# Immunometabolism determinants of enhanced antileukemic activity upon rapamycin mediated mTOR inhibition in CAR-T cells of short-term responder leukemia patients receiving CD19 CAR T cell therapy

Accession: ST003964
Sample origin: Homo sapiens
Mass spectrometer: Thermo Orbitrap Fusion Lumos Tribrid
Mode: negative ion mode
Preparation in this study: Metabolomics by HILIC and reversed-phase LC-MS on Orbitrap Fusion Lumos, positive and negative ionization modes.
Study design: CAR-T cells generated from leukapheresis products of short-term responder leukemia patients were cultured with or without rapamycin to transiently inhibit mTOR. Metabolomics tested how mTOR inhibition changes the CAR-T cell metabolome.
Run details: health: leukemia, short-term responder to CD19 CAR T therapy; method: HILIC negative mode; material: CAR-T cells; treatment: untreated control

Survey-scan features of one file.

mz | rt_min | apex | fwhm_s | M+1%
117.0193 | 2.65 | 2.1e5 | 89 | -
146.0459 | 2.65 | 6.6e4 | 46 | -
116.9247 | 2.65 | 5.6e4 | 16 | -
765.5265 | 2.65 | 5.4e4 | 25 | -
158.9331 | 2.65 | 5.2e4 | 2 | -
182.9550 | 2.66 | 1.5e5 | 37 | -
135.0122 | 2.66 | 8.9e4 | 17 | -
255.1238 | 2.66 | 5.1e4 | 75 | -
172.0881 | 2.66 | 4.5e4 | 25 | -
102.0277 | 2.67 | 2.0e5 | 15 | -
793.5402 | 2.67 | 4.7e4 | 33 | -
135.0506 | 2.67 | 4.7e4 | 61 | -
150.0561 | 2.68 | 1.7e5 | 17 | -
356.1036 | 2.68 | 1.6e5 | 10 | -
138.0561 | 2.68 | 5.1e4 | 18 | -
201.9575 | 2.69 | 4.2e5 | 281 | -
147.0299 | 2.69 | 2.9e5 | 28 | -
135.0601 | 2.69 | 9.9e4 | 13 | -
149.0608 | 2.70 | 2.8e5 | 11 | -
741.5278 | 2.70 | 2.7e5 | 38 | -
313.1294 | 2.70 | 2.6e5 | 11 | 19
116.9336 | 2.70 | 1.7e5 | 5 | -
227.1290 | 2.70 | 1.2e5 | 26 | -
738.5092 | 2.70 | 1.2e5 | 35 | -
349.1062 | 2.70 | 1.0e5 | 9 | -
298.0149 | 2.70 | 8.9e4 | 16 | -
296.0822 | 2.70 | 8.4e4 | 9 | -
150.0642 | 2.70 | 6.2e4 | 13 | -
759.5193 | 2.70 | 4.8e4 | 8 | -
208.0476 | 2.71 | 1.1e5 | 9 | -
183.0061 | 2.71 | 9.8e4 | 24 | -
86.0248 | 2.71 | 9.6e4 | 56 | -
216.0778 | 2.71 | 4.7e4 | 35 | -
169.0700 | 2.72 | 1.1e5 | 16 | -
211.0589 | 2.72 | 6.2e4 | 18 | -
373.1505 | 2.72 | 5.2e4 | 7 | -
217.1082 | 2.72 | 4.6e4 | 19 | -
207.0510 | 2.73 | 3.9e5 | 22 | -
288.0239 | 2.73 | 5.8e4 | 114 | -
212.8347 | 2.74 | 7.1e4 | 27 | -
101.0245 | 2.75 | 4.7e5 | 10 | -
227.0925 | 2.75 | 8.9e4 | 39 | -
132.8679 | 2.76 | 5.3e5 | 20 | -
112.9895 | 2.76 | 1.0e5 | 16 | -
144.0455 | 2.77 | 1.4e5 | 32 | -
114.9203 | 2.77 | 5.5e4 | 5 | -
740.5247 | 2.78 | 6.0e5 | 43 | -
241.0831 | 2.78 | 1.1e5 | 10 | -
163.9415 | 2.78 | 9.4e4 | 27 | -
147.9466 | 2.79 | 5.3e5 | 44 | -
149.9447 | 2.79 | 2.5e5 | 42 | -
136.9669 | 2.79 | 7.2e4 | 38 | -
158.9313 | 2.79 | 6.5e4 | 5 | -
187.0612 | 2.80 | 5.1e4 | 91 | -
266.1609 | 2.80 | 4.9e4 | 14 | -
315.1813 | 2.80 | 4.6e4 | 29 | -
270.2156 | 2.80 | 4.5e4 | 13 | -
751.5491 | 2.81 | 5.5e4 | 17 | -
130.9312 | 2.81 | 3.0e5 | 23 | -
139.8970 | 2.81 | 2.5e5 | 32 | -
116.9337 | 2.81 | 1.8e5 | 10 | -
132.9294 | 2.81 | 1.5e5 | 20 | -
112.9899 | 2.81 | 1.3e5 | 20 | -
141.8948 | 2.81 | 1.2e5 | 21 | -
185.0125 | 2.81 | 6.1e4 | 17 | -
288.0094 | 2.82 | 1.3e5 | 36 | -
712.4937 | 2.82 | 9.1e4 | 36 | 45
158.9466 | 2.82 | 7.8e4 | 16 | -
785.5345 | 2.82 | 5.1e4 | 24 | -
101.0245 | 2.83 | 5.6e5 | 6 | -
125.8999 | 2.83 | 2.5e5 | 34 | -
242.9947 | 2.83 | 1.0e5 | 51 | -
268.1303 | 2.83 | 4.6e4 | 78 | -
134.8653 | 2.84 | 3.7e5 | 31 | -
160.9374 | 2.84 | 2.3e5 | 29 | -
159.8868 | 2.84 | 5.8e4 | 26 | -
774.5417 | 2.84 | 5.7e4 | 18 | -
127.8974 | 2.85 | 9.8e4 | 31 | -
739.5125 | 2.85 | 5.3e4 | 35 | -
202.9576 | 2.85 | 5.0e4 | 77 | -
242.4978 | 2.85 | 4.6e4 | 54 | -
132.8679 | 2.86 | 5.4e5 | 13 | -
103.9567 | 2.86 | 2.0e5 | 102 | -
121.9719 | 2.86 | 1.1e5 | 13 | -
115.0150 | 2.86 | 8.5e4 | 10 | -
223.7983 | 2.87 | 2.0e5 | 29 | -
136.8629 | 2.87 | 1.7e5 | 33 | -
221.8005 | 2.87 | 1.5e5 | 30 | -
225.7960 | 2.87 | 1.2e5 | 26 | -
750.5443 | 2.87 | 9.4e4 | 16 | -
767.5246 | 2.87 | 6.1e4 | 23 | -
180.9568 | 2.88 | 2.8e5 | 105 | -
172.9579 | 2.88 | 2.2e5 | 187 | -
245.8449 | 2.88 | 7.3e4 | 28 | -
746.5121 | 2.88 | 7.2e4 | 15 | -
114.9206 | 2.88 | 6.4e4 | 8 | -
791.5250 | 2.88 | 5.3e4 | 37 | -
105.9549 | 2.90 | 9.3e4 | 35 | -
96.9601 | 2.90 | 4.8e4 | 37 | -
241.9963 | 2.91 | 2.2e5 | 95 | -
773.5346 | 2.91 | 9.9e4 | 11 | -
775.5501 | 2.92 | 2.1e5 | 12 | 49
195.0448 | 2.92 | 2.0e5 | 200 | -
116.9337 | 2.92 | 1.8e5 | 13 | -
214.8327 | 2.92 | 9.4e4 | 24 | -
158.9467 | 2.92 | 8.1e4 | 18 | -
239.0671 | 2.92 | 6.2e4 | 129 | -
140.9863 | 2.93 | 1.6e5 | 16 | -
265.9469 | 2.93 | 1.4e5 | 79 | -
353.2162 | 2.93 | 6.0e4 | 195 | -
88.0151 | 2.93 | 5.7e4 | 18 | -
287.9794 | 2.94 | 3.5e5 | 12 | -
722.5141 | 2.94 | 1.4e5 | 16 | 43
247.8429 | 2.94 | 8.2e4 | 33 | -
160.9371 | 2.95 | 2.3e5 | 4 | -
114.9206 | 2.95 | 5.8e4 | 19 | -
351.2205 | 2.95 | 5.7e4 | 90 | -
114.9493 | 2.95 | 1.8e5 | 194 | -
90.0278 | 2.95 | 4.5e4 | 8 | -
287.9697 | 2.96 | 8.0e4 | 4 | -
214.0205 | 2.96 | 5.6e4 | 52 | -
325.1663 | 2.96 | 5.5e4 | 141 | -
105.9605 | 2.97 | 6.3e4 | 40 | -
133.0142 | 2.97 | 4.8e4 | 90 | -
237.0616 | 2.98 | 1.8e5 | 69 | -
745.5030 | 2.98 | 5.7e4 | 12 | -
747.5193 | 2.99 | 5.7e5 | 13 | 50
220.0463 | 2.99 | 4.8e4 | 49 | -
116.9247 | 3.00 | 7.2e4 | 3 | -
116.9237 | 3.00 | 7.2e4 | 35 | -
121.0295 | 3.01 | 5.6e5 | 33 | -
121.0777 | 3.01 | 1.0e5 | 20 | -
158.9314 | 3.01 | 6.1e4 | 7 | -
749.5282 | 3.02 | 1.0e5 | 11 | -
288.0095 | 3.03 | 9.4e4 | 15 | -
267.7479 | 3.04 | 9.9e4 | 25 | -
120.0715 | 3.05 | 7.2e4 | 15 | -
337.3113 | 3.05 | 4.5e4 | 8 | -
229.1445 | 3.06 | 1.6e5 | 36 | -
116.0100 | 3.07 | 1.9e5 | 185 | -
74.9908 | 3.08 | 5.0e4 | 77 | -
172.0405 | 3.08 | 4.7e4 | 68 | -
112.9899 | 3.09 | 1.1e5 | 12 | -
116.0434 | 3.09 | 4.7e4 | 17 | -
176.8174 | 3.09 | 2.7e5 | 28 | -
485.0002 | 3.09 | 8.3e4 | 101 | -
247.1188 | 3.09 | 7.8e4 | 19 | -
214.0301 | 3.09 | 4.6e4 | 31 | -
178.8153 | 3.11 | 4.1e5 | 28 | -
137.0244 | 3.11 | 1.1e5 | 35 | -
269.7459 | 3.11 | 6.6e4 | 28 | -
222.0490 | 3.11 | 5.1e4 | 69 | -
164.0499 | 3.11 | 4.8e4 | 9 | -
212.0331 | 3.13 | 1.1e5 | 35 | -
475.9654 | 3.13 | 4.7e4 | 17 | -
164.0514 | 3.14 | 5.0e4 | 11 | -
116.0354 | 3.15 | 2.7e5 | 33 | -
160.9374 | 3.16 | 2.4e5 | 15 | -
158.9313 | 3.17 | 5.4e4 | 4 | -
213.0768 | 3.17 | 4.4e4 | 23 | -
181.8423 | 3.18 | 5.2e4 | 14 | -
160.9220 | 3.18 | 4.6e4 | 11 | -
288.0294 | 3.18 | 4.5e4 | 6 | -
200.8618 | 3.19 | 1.5e5 | 21 | -
116.9248 | 3.19 | 7.2e4 | 7 | -
301.6831 | 3.19 | 5.1e4 | 13 | -
265.7499 | 3.20 | 4.7e4 | 23 | -
112.9813 | 3.21 | 9.6e4 | 22 | -
169.8496 | 3.22 | 5.6e5 | 22 | -
224.7629 | 3.22 | 4.4e5 | 17 | -
167.8515 | 3.22 | 4.3e5 | 22 | -
178.8442 | 3.22 | 4.1e5 | 16 | -
180.8422 | 3.22 | 4.0e5 | 17 | -
220.7668 | 3.22 | 2.4e5 | 17 | -
309.8973 | 3.22 | 1.9e5 | 17 | -
176.0565 | 3.22 | 1.5e5 | 32 | -
255.9827 | 3.22 | 1.1e5 | 16 | -
204.8579 | 3.22 | 6.7e4 | 23 | -
311.6975 | 3.22 | 5.2e4 | 17 | -
227.0674 | 3.22 | 5.2e4 | 10 | -
244.9760 | 3.22 | 4.5e4 | 5 | -
222.7648 | 3.23 | 5.9e5 | 17 | -
186.1136 | 3.23 | 3.3e5 | 17 | -
307.8995 | 3.24 | 1.7e5 | 17 | -
373.1021 | 3.24 | 8.7e4 | 19 | -
303.6813 | 3.24 | 5.6e4 | 15 | -
116.9329 | 3.24 | 1.4e5 | 10 | -
257.9806 | 3.24 | 1.1e5 | 17 | -
258.7822 | 3.24 | 5.1e4 | 23 | -
112.9920 | 3.24 | 5.0e4 | 2 | -
273.9759 | 3.24 | 4.8e4 | 14 | -
160.8430 | 3.24 | 4.5e4 | 9 | -
93.0458 | 3.24 | 4.4e4 | 12 | -
256.9667 | 3.25 | 2.6e5 | 17 | -
375.1001 | 3.25 | 7.8e4 | 21 | -
179.8443 | 3.25 | 5.7e4 | 14 | -
313.6958 | 3.25 | 4.9e4 | 16 | -
258.9646 | 3.26 | 2.7e5 | 19 | -
226.7610 | 3.26 | 1.1e5 | 16 | -
174.0560 | 3.26 | 5.5e4 | 70 | -
